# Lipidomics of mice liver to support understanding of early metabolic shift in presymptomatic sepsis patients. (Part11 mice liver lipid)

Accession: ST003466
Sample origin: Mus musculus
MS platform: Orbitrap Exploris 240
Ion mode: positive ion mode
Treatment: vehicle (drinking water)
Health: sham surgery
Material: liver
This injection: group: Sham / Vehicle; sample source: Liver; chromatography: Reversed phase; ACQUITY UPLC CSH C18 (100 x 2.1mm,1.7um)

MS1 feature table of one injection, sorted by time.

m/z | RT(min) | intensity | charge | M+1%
660.489 | 14.19 | 2.2e5 | - | -
239.149 | 14.19 | 2.1e5 | - | -
602.447 | 14.19 | 1.7e5 | - | -
844.679 | 14.19 | 1.6e5 | - | -
656.595 | 14.20 | 1.4e6 | 1 | 47
1316.293 | 14.20 | 1.0e6 | 1 | 100
750.556 | 14.20 | 7.2e5 | - | -
1315.293 | 14.20 | 6.6e5 | - | -
1295.165 | 14.20 | 6.3e5 | 1 | 103
765.522 | 14.20 | 5.6e5 | 1 | 59
1296.203 | 14.20 | 5.5e5 | - | -
749.548 | 14.20 | 4.8e5 | - | -
720.872 | 14.20 | 3.3e5 | - | -
299.062 | 14.20 | 3.0e5 | - | -
706.597 | 14.20 | 2.7e5 | - | -
758.259 | 14.20 | 2.5e5 | - | -
758.222 | 14.20 | 2.5e5 | - | -
227.451 | 14.20 | 2.3e5 | - | -
639.659 | 14.20 | 2.0e5 | - | -
572.437 | 14.20 | 1.9e5 | - | -
368.425 | 14.20 | 1.9e5 | - | -
1478.242 | 14.20 | 1.4e5 | - | -
634.613 | 14.21 | 1.4e6 | 1 | 40
1335.392 | 14.21 | 9.7e5 | - | -
744.593 | 14.21 | 7.9e5 | 1 | 60
203.086 | 14.21 | 6.4e5 | - | -
1296.564 | 14.21 | 6.4e5 | - | -
1321.378 | 14.21 | 6.0e5 | - | -
707.702 | 14.21 | 4.7e5 | - | -
905.669 | 14.21 | 3.5e5 | 1 | 86
610.625 | 14.21 | 2.9e5 | - | -
1280.364 | 14.21 | 2.3e5 | - | -
332.331 | 14.21 | 2.0e5 | - | -
836.956 | 14.21 | 2.0e5 | - | -
615.487 | 14.21 | 1.8e5 | - | -
899.651 | 14.21 | 1.8e5 | - | -
690.502 | 14.21 | 1.7e5 | - | -
590.551 | 14.21 | 1.5e5 | - | -
837.681 | 14.22 | 1.7e6 | 1 | 49
272.945 | 14.22 | 2.1e5 | - | -
724.040 | 14.22 | 1.5e5 | - | -
856.304 | 14.22 | 1.5e5 | - | -
1283.364 | 14.23 | 2.2e5 | - | -
760.222 | 14.23 | 1.8e5 | - | -
704.507 | 14.24 | 3.4e5 | 1 | 26
817.471 | 14.24 | 2.2e5 | - | -
1281.365 | 14.24 | 2.1e5 | - | -
731.535 | 14.24 | 1.6e5 | - | -
687.514 | 14.25 | 9.8e5 | 1 | 52
670.634 | 14.25 | 6.3e5 | 1 | 40
681.498 | 14.25 | 5.9e5 | 1 | 35
341.305 | 14.25 | 5.1e5 | - | -
597.545 | 14.25 | 4.7e5 | 1 | 45
269.226 | 14.25 | 4.6e5 | - | -
313.274 | 14.25 | 4.2e5 | - | -
1232.039 | 14.25 | 4.2e5 | 1 | 85
755.502 | 14.25 | 3.6e5 | - | -
677.485 | 14.25 | 3.5e5 | 1 | 51
749.485 | 14.25 | 3.5e5 | - | -
721.205 | 14.25 | 1.5e5 | - | -
739.474 | 14.25 | 1.5e5 | - | -
1385.289 | 14.27 | 4.6e5 | - | -
750.408 | 14.27 | 3.3e5 | - | -
752.406 | 14.27 | 1.9e5 | - | -
350.254 | 14.27 | 1.6e5 | - | -
1242.081 | 14.28 | 5.2e5 | 1 | 94
1322.311 | 14.28 | 2.5e5 | - | -
696.650 | 14.28 | 1.8e5 | - | -
626.235 | 14.28 | 1.6e5 | - | -
1056.275 | 14.29 | 1.4e6 | 1 | 89
950.801 | 14.29 | 2.8e5 | - | -
894.695 | 14.29 | 2.5e5 | 1 | 55
1112.339 | 14.29 | 2.4e5 | 1 | 111
1271.258 | 14.29 | 2.3e5 | - | -
1268.098 | 14.29 | 2.3e5 | - | -
1122.239 | 14.29 | 1.8e5 | - | -
1171.417 | 14.30 | 1.5e6 | 1 | 106
1170.417 | 14.30 | 1.2e6 | - | -
661.517 | 14.30 | 1.1e6 | 1 | 42
721.596 | 14.30 | 7.6e5 | 1 | 44
1142.382 | 14.30 | 6.8e5 | 1 | 79
1156.387 | 14.30 | 6.0e5 | 1 | 101
1155.381 | 14.30 | 5.0e5 | - | -
694.634 | 14.30 | 2.9e5 | - | -
682.635 | 14.30 | 2.5e5 | 1 | 51
708.650 | 14.30 | 1.9e5 | 1 | 64
955.757 | 14.30 | 1.8e5 | - | -
299.062 | 14.30 | 1.6e5 | - | -
687.534 | 14.31 | 7.0e5 | - | -
1135.288 | 14.31 | 3.5e5 | 1 | 78
716.640 | 14.31 | 2.7e5 | 1 | 45
1141.365 | 14.31 | 1.8e5 | - | -
1130.293 | 14.32 | 8.0e5 | 1 | 105
759.568 | 14.32 | 2.1e5 | - | -
770.608 | 14.32 | 1.6e5 | - | -
689.535 | 14.32 | 1.4e5 | - | -
1188.360 | 14.33 | 3.6e5 | 1 | 77
1186.359 | 14.33 | 2.9e5 | 1 | 96
785.620 | 14.33 | 2.2e5 | - | -
774.357 | 14.34 | 6.1e5 | 1 | 37
748.545 | 14.34 | 1.5e5 | - | -
870.695 | 14.36 | 2.7e5 | 1 | 85
629.549 | 14.36 | 1.9e5 | - | -
1397.169 | 14.36 | 1.9e5 | 1 | 115
798.262 | 14.36 | 1.5e5 | - | -
693.689 | 14.37 | 8.3e5 | 1 | 38
749.749 | 14.37 | 4.4e5 | 1 | 51
732.581 | 14.37 | 3.0e5 | 1 | 43
806.586 | 14.37 | 2.8e5 | - | -
1297.259 | 14.37 | 2.4e5 | - | -
716.437 | 14.37 | 2.2e5 | - | -
781.583 | 14.37 | 2.0e5 | - | -
839.623 | 14.37 | 1.6e5 | - | -
800.571 | 14.37 | 1.5e5 | - | -
1318.232 | 14.38 | 1.6e6 | 1 | 82
706.682 | 14.38 | 5.7e5 | - | -
772.275 | 14.38 | 4.9e5 | 1 | 62
738.598 | 14.38 | 3.9e5 | 1 | 40
735.733 | 14.38 | 3.5e5 | 1 | 64
692.663 | 14.38 | 2.4e5 | - | -
1292.217 | 14.39 | 1.0e6 | 1 | 108
680.668 | 14.39 | 3.3e5 | - | -
660.569 | 14.40 | 1.5e6 | 1 | 51
681.688 | 14.40 | 8.8e5 | 1 | 49
812.697 | 14.40 | 7.1e5 | 1 | 50
834.679 | 14.40 | 6.7e5 | 1 | 44
692.619 | 14.40 | 5.5e5 | 1 | 41
697.574 | 14.40 | 4.1e5 | 1 | 41
892.244 | 14.40 | 3.4e5 | 1 | 76
667.668 | 14.40 | 2.1e5 | - | -
713.548 | 14.40 | 1.8e5 | 1 | 59
934.345 | 14.41 | 7.8e5 | 1 | 85
671.559 | 14.42 | 9.5e5 | 1 | 42
667.607 | 14.42 | 4.4e5 | - | -
687.534 | 14.42 | 4.1e5 | - | -
694.633 | 14.42 | 1.7e5 | - | -
1266.262 | 14.43 | 7.1e5 | 1 | 112
1206.293 | 14.43 | 4.3e5 | 1 | 113
712.580 | 14.43 | 4.2e5 | 1 | 36
906.259 | 14.43 | 3.6e5 | 1 | 91
829.716 | 14.43 | 2.6e5 | 1 | 68
1263.358 | 14.43 | 2.1e5 | 1 | 101
1262.354 | 14.43 | 1.6e5 | - | -
1387.289 | 14.43 | 1.5e5 | - | -
1057.276 | 14.44 | 9.7e5 | 1 | 100
1056.275 | 14.44 | 8.7e5 | - | -
685.436 | 14.44 | 3.1e5 | - | -
933.717 | 14.44 | 2.6e5 | 1 | 53
258.098 | 14.44 | 2.6e5 | - | -
1477.243 | 14.44 | 1.7e5 | - | -
304.896 | 14.44 | 1.5e5 | - | -
1410.416 | 14.45 | 1.4e6 | 1 | 109
1409.410 | 14.45 | 5.8e5 | - | -
1389.311 | 14.45 | 5.4e5 | 1 | 126
1370.208 | 14.45 | 4.4e5 | - | -
569.434 | 14.45 | 4.2e5 | 1 | 30
1369.165 | 14.45 | 3.8e5 | 1 | 129
1370.603 | 14.45 | 3.7e5 | - | -
928.762 | 14.45 | 3.6e5 | 1 | 56
1395.397 | 14.45 | 3.3e5 | - | -
1334.344 | 14.45 | 2.2e5 | 1 | 112
514.395 | 14.45 | 2.1e5 | - | -
1372.206 | 14.45 | 2.1e5 | - | -
1372.600 | 14.45 | 1.9e5 | - | -
359.029 | 14.45 | 1.8e5 | - | -
224.956 | 14.45 | 1.7e5 | - | -
778.916 | 14.45 | 1.7e5 | - | -
288.922 | 14.46 | 8.1e5 | - | -
720.539 | 14.46 | 2.0e5 | - | -
949.689 | 14.46 | 1.5e5 | - | -
626.591 | 14.50 | 3.0e5 | 1 | 54
699.680 | 14.50 | 2.4e5 | 1 | 54
592.676 | 14.53 | 9.4e5 | 1 | 49
524.459 | 14.54 | 1.5e6 | - | -
563.422 | 14.54 | 4.6e5 | 1 | 46
830.699 | 14.54 | 2.3e5 | - | -
906.259 | 14.55 | 1.4e6 | 1 | 81
1269.260 | 14.55 | 7.2e5 | 1 | 72
1323.323 | 14.55 | 6.7e5 | 1 | 111
661.537 | 14.55 | 4.3e5 | 1 | 29
712.645 | 14.55 | 3.0e5 | - | -
684.614 | 14.55 | 1.7e5 | - | -
922.771 | 14.55 | 1.6e5 | - | -
650.644 | 14.56 | 5.4e5 | 1 | 49
1071.909 | 14.56 | 5.3e5 | 1 | 83
656.582 | 14.56 | 5.2e5 | 1 | 62
1322.322 | 14.56 | 4.8e5 | - | -
672.627 | 14.56 | 4.5e5 | 1 | 42
549.507 | 14.56 | 4.5e5 | 1 | 16
962.322 | 14.56 | 3.6e5 | 1 | 81
547.449 | 14.56 | 2.3e5 | - | -
803.589 | 14.56 | 1.8e5 | - | -
548.452 | 14.56 | 1.5e5 | - | -
418.880 | 14.56 | 1.5e5 | - | -
525.464 | 14.57 | 1.0e6 | 1 | 28
201.164 | 14.57 | 9.7e5 | 1 | 20
682.598 | 14.57 | 6.6e5 | 1 | 32
227.180 | 14.57 | 5.8e5 | - | -
891.319 | 14.57 | 3.7e5 | 1 | 58
203.086 | 14.57 | 3.4e5 | - | -
624.629 | 14.57 | 3.1e5 | 1 | 43
681.483 | 14.57 | 2.9e5 | - | -
738.660 | 14.57 | 2.4e5 | - | -
687.553 | 14.57 | 2.3e5 | - | -
784.574 | 14.57 | 1.9e5 | - | -
214.172 | 14.57 | 1.8e5 | - | -
1359.313 | 14.57 | 1.6e5 | - | -
811.105 | 14.57 | 1.4e5 | - | -
1216.399 | 14.59 | 5.0e5 | 1 | 109
890.319 | 14.59 | 4.0e5 | - | -
646.611 | 14.59 | 1.8e5 | - | -
984.727 | 14.59 | 1.7e5 | - | -
672.410 | 14.59 | 1.7e5 | - | -
475.415 | 14.59 | 1.5e5 | - | -
1356.316 | 14.59 | 1.5e5 | 1 | 109
1215.382 | 14.59 | 1.4e5 | - | -
1230.406 | 14.60 | 5.2e5 | 1 | 106
1229.399 | 14.60 | 3.1e5 | - | -
708.614 | 14.60 | 3.0e5 | 1 | 52
764.675 | 14.60 | 2.0e5 | - | -
1414.377 | 14.60 | 1.7e5 | - | -
713.569 | 14.60 | 1.5e5 | - | -
1261.377 | 14.61 | 2.6e5 | - | -
589.438 | 14.61 | 1.5e5 | - | -
1260.376 | 14.61 | 1.5e5 | - | -
1206.301 | 14.62 | 7.4e5 | 1 | 82
1262.368 | 14.62 | 4.1e5 | 1 | 91
1204.313 | 14.62 | 4.0e5 | 1 | 116
662.645 | 14.62 | 2.7e5 | 1 | 60
684.627 | 14.62 | 2.6e5 | 1 | 58
550.475 | 14.62 | 2.4e5 | 1 | 46
569.434 | 14.63 | 3.1e5 | - | -
709.718 | 14.66 | 1.2e6 | 1 | 54
618.618 | 14.66 | 1.2e6 | 1 | 42
674.585 | 14.66 | 5.2e5 | 1 | 49
695.704 | 14.66 | 2.5e5 | 1 | 37
1056.277 | 14.66 | 2.1e5 | 1 | 99
1498.465 | 14.67 | 1.5e6 | 1 | 112
1470.427 | 14.67 | 9.6e5 | 1 | 124
1484.434 | 14.67 | 7.2e5 | 1 | 114
1465.330 | 14.67 | 6.0e5 | 1 | 88
1463.329 | 14.67 | 3.1e5 | 1 | 134
1444.164 | 14.67 | 3.0e5 | 1 | 68
1444.638 | 14.67 | 2.5e5 | - | -
1469.424 | 14.67 | 1.9e5 | - | -
1444.213 | 14.67 | 1.8e5 | - | -
796.583 | 14.67 | 1.7e5 | - | -
1442.166 | 14.67 | 1.5e5 | - | -
701.408 | 14.67 | 1.5e5 | - | -
1483.428 | 14.68 | 3.6e5 | - | -
1416.276 | 14.68 | 1.7e5 | 1 | 133
1144.347 | 14.74 | 1.0e6 | 1 | 109
1008.364 | 14.75 | 5.2e5 | 1 | 95
904.760 | 14.75 | 3.6e5 | 1 | 64
909.716 | 14.75 | 2.8e5 | 1 | 61
847.293 | 14.75 | 1.8e5 | 1 | 78
925.689 | 14.75 | 1.8e5 | 1 | 84
966.264 | 14.75 | 1.7e5 | 1 | 66
960.822 | 14.75 | 1.7e5 | 1 | 65
607.566 | 14.76 | 9.7e5 | 1 | 50
684.650 | 14.76 | 8.3e5 | 1 | 39
341.305 | 14.76 | 4.2e5 | 1 | 20
698.666 | 14.76 | 3.9e5 | 1 | 58
930.775 | 14.76 | 3.7e5 | 1 | 69
715.545 | 14.76 | 3.7e5 | 1 | 51
625.577 | 14.76 | 2.2e5 | 1 | 38
951.704 | 14.76 | 1.6e5 | 1 | 82
732.542 | 14.76 | 1.6e5 | - | -
1272.128 | 14.77 | 1.5e6 | 1 | 85
670.635 | 14.77 | 6.6e5 | 1 | 37
935.732 | 14.77 | 3.1e5 | 1 | 63
709.516 | 14.77 | 2.2e5 | - | -
705.517 | 14.77 | 2.0e5 | 1 | 60
1368.383 | 14.77 | 1.7e5 | - | -
986.839 | 14.77 | 1.6e5 | 1 | 67
846.292 | 14.77 | 1.6e5 | - | -
694.635 | 14.78 | 1.9e5 | 1 | 44
668.619 | 14.79 | 2.0e5 | 1 | 61
673.575 | 14.81 | 2.7e5 | 1 | 50
1318.455 | 14.84 | 9.3e5 | 1 | 125
1304.421 | 14.84 | 3.7e5 | 1 | 109
1291.417 | 14.84 | 3.4e5 | 1 | 85
802.389 | 14.84 | 3.3e5 | 1 | 44
1303.419 | 14.84 | 2.7e5 | - | -
1290.417 | 14.84 | 2.5e5 | - | -
908.791 | 14.84 | 2.4e5 | 1 | 54
1326.319 | 14.84 | 2.3e5 | - | -
1368.183 | 14.84 | 1.8e5 | 1 | 103
634.646 | 14.84 | 1.5e5 | 1 | 57
1459.232 | 14.85 | 4.4e5 | 1 | 111
1458.231 | 14.85 | 3.0e5 | - | -
1283.325 | 14.85 | 1.6e5 | 1 | 120
913.747 | 14.85 | 1.6e5 | - | -
608.634 | 14.86 | 1.5e5 | - | -
657.582 | 14.87 | 1.6e5 | - | -
980.278 | 14.88 | 7.5e5 | 1 | 87
738.617 | 14.88 | 3.4e5 | 1 | 58
1278.332 | 14.88 | 2.1e5 | 1 | 114
689.569 | 14.88 | 1.6e5 | - | -
688.600 | 14.89 | 6.6e5 | 1 | 44
684.614 | 14.89 | 3.1e5 | - | -
723.734 | 14.90 | 1.7e6 | 1 | 49
632.634 | 14.90 | 1.4e6 | 1 | 46
709.719 | 14.90 | 3.2e5 | 1 | 50
964.337 | 14.92 | 2.1e5 | 1 | 95
1358.309 | 14.92 | 1.9e5 | - | -
753.546 | 14.93 | 4.5e5 | 1 | 48
732.617 | 14.94 | 9.2e5 | 1 | 41
800.716 | 14.94 | 5.7e5 | 1 | 69
1308.216 | 14.94 | 5.6e5 | 1 | 124
786.700 | 14.94 | 4.5e5 | 1 | 52
746.659 | 14.94 | 4.4e5 | - | -
643.485 | 14.94 | 1.7e5 | - | -
760.645 | 14.94 | 1.6e5 | - | -
774.567 | 14.94 | 1.5e5 | - | -
757.649 | 14.95 | 3.4e5 | - | -
1364.281 | 14.95 | 2.2e5 | 1 | 121
812.655 | 14.97 | 1.7e6 | 1 | 62
817.610 | 14.97 | 1.3e6 | 1 | 58
833.583 | 14.97 | 9.0e5 | 1 | 66
840.685 | 14.97 | 3.4e5 | - | -
1148.325 | 14.97 | 1.6e5 | 1 | 60
1218.366 | 14.98 | 6.3e5 | 1 | 117
1399.267 | 14.98 | 2.6e5 | - | -
816.601 | 14.98 | 1.8e5 | - | -
1464.991 | 15.00 | 1.9e5 | 1 | 94
1082.383 | 15.04 | 4.6e5 | 1 | 91
1400.266 | 15.04 | 2.8e5 | 1 | 95
1398.267 | 15.04 | 2.0e5 | - | -
906.775 | 15.05 | 2.5e5 | - | -
686.644 | 15.05 | 1.9e5 | - | -
932.791 | 15.05 | 1.7e5 | 1 | 79
907.779 | 15.06 | 2.6e5 | - | -
664.661 | 15.06 | 2.4e5 | 1 | 58
911.731 | 15.06 | 2.0e5 | 1 | 78
704.516 | 15.06 | 1.6e5 | - | -
805.736 | 15.06 | 1.5e5 | - | -
730.534 | 15.06 | 1.5e5 | - | -
1392.473 | 15.07 | 7.0e5 | 1 | 122
838.671 | 15.07 | 4.5e5 | - | -
203.086 | 15.07 | 3.2e5 | - | -
826.670 | 15.07 | 2.1e5 | - | -
1378.442 | 15.07 | 2.0e5 | 1 | 118
1365.433 | 15.07 | 1.7e5 | 1 | 125
937.747 | 15.07 | 1.6e5 | 1 | 60
882.733 | 15.07 | 1.5e5 | - | -
684.203 | 15.07 | 1.5e5 | - | -
839.667 | 15.08 | 4.4e5 | - | -
853.680 | 15.08 | 3.1e5 | - | -
701.192 | 15.08 | 1.7e5 | - | -
920.312 | 15.08 | 1.6e5 | - | -
805.236 | 15.09 | 2.1e5 | - | -
922.311 | 15.09 | 1.7e5 | - | -
921.312 | 15.09 | 1.6e5 | - | -
875.651 | 15.11 | 2.0e5 | - | -
892.542 | 15.11 | 1.7e5 | - | -
1248.249 | 15.11 | 1.6e5 | 1 | 115
552.490 | 15.12 | 4.5e5 | 1 | 49
926.760 | 15.12 | 1.5e5 | 1 | 45
1414.974 | 15.14 | 1.8e5 | 1 | 99
940.739 | 15.15 | 2.1e5 | 1 | 68
945.694 | 15.15 | 1.6e5 | 1 | 70
1491.011 | 15.16 | 2.0e5 | 1 | 99
1445.945 | 15.17 | 6.1e5 | 1 | 90
1056.296 | 15.17 | 5.1e5 | 1 | 55
1055.298 | 15.17 | 4.8e5 | - | -
1054.297 | 15.17 | 4.4e5 | - | -
757.649 | 15.19 | 6.3e5 | - | -
1423.964 | 15.19 | 3.2e5 | 1 | 82
870.750 | 15.19 | 1.4e5 | 1 | 84
788.678 | 15.20 | 8.0e5 | 1 | 37
371.241 | 15.20 | 5.9e5 | 1 | 20
864.708 | 15.20 | 3.4e5 | 1 | 41
890.723 | 15.20 | 2.6e5 | 1 | 66
331.248 | 15.20 | 2.2e5 | - | -
1040.355 | 15.20 | 1.8e5 | - | -
473.377 | 15.20 | 1.8e5 | - | -
1038.356 | 15.20 | 1.5e5 | 1 | 85
920.768 | 15.20 | 1.5e5 | - | -
1493.937 | 15.21 | 6.2e5 | 1 | 87
599.504 | 15.21 | 5.5e5 | 1 | 37
1293.385 | 15.21 | 5.4e5 | 1 | 108
1292.384 | 15.21 | 4.0e5 | - | -
936.822 | 15.21 | 4.0e5 | 1 | 61
814.693 | 15.21 | 3.4e5 | 1 | 51
1487.930 | 15.21 | 3.4e5 | 1 | 79
670.635 | 15.21 | 3.2e5 | 1 | 53
675.591 | 15.21 | 3.0e5 | 1 | 54
992.883 | 15.21 | 2.6e5 | 1 | 96
964.853 | 15.21 | 2.1e5 | 1 | 67
760.646 | 15.21 | 2.0e5 | 1 | 58
691.563 | 15.21 | 1.9e5 | - | -
888.766 | 15.21 | 1.7e5 | 1 | 63
685.616 | 15.21 | 1.7e5 | - | -
740.675 | 15.21 | 1.6e5 | - | -
726.661 | 15.21 | 1.6e5 | - | -
712.681 | 15.21 | 1.6e5 | - | -
944.826 | 15.21 | 1.5e5 | 1 | 77
911.659 | 15.21 | 1.5e5 | - | -
745.548 | 15.22 | 1.6e5 | - | -
